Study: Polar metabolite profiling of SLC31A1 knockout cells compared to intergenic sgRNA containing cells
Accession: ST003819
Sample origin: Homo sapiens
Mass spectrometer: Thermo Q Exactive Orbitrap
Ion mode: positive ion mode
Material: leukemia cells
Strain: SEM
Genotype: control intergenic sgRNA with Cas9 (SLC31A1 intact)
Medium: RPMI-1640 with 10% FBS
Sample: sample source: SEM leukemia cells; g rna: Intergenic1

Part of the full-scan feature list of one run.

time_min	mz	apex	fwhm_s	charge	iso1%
14.43	124.041	1.2e5	20	-	-
14.47	175.178	2.4e5	14	-	-
14.47	175.182	2.0e5	21	-	-
14.47	175.131	2.0e5	25	-	-
14.57	252.163	1.7e5	17	-	-
14.63	212.104	1.6e5	154	-	-
14.67	714.558	1.1e5	17	-	-
14.69	175.059	1.1e5	7	-	-
14.75	189.135	9.2e5	19	1	8
14.87	145.108	1.2e5	37	-	-
14.89	714.809	1.1e5	12	-	-
14.93	122.006	1.2e5	231	-	-
15.11	123.040	7.3e5	189	-	-
15.13	193.095	2.0e5	46	-	-
15.25	172.133	1.1e6	13	-	-
15.47	172.133	1.1e6	6	-	-
15.53	262.888	7.9e5	20	-	-
15.53	284.870	3.5e5	20	-	-
15.53	161.096	2.5e5	456	-	-
15.53	364.836	1.7e5	17	-	-
15.53	336.915	1.3e5	31	-	-
15.55	90.055	1.3e5	144	-	-
15.59	342.854	4.0e5	17	-	-
15.59	166.071	2.2e5	18	-	-
15.61	212.084	1.7e5	194	-	-
15.63	306.851	1.0e5	23	-	-
15.65	105.074	1.3e5	150	-	-
15.77	417.865	1.5e5	14	-	-
15.77	147.080	1.0e5	147	-	-
15.89	212.106	1.7e5	141	-	-
15.99	173.117	1.5e5	214	-	-
16.15	261.121	5.2e5	172	-	-
16.15	277.094	1.2e5	149	-	-
16.17	206.113	1.1e5	25	-	-
16.37	213.094	1.2e5	42	-	-
16.45	274.994	1.3e5	128	-	-
16.51	311.944	1.4e5	170	-	-
16.65	351.937	2.4e5	129	-	-
16.65	176.103	2.3e5	30	-	-
16.77	280.983	1.1e5	168	-	-
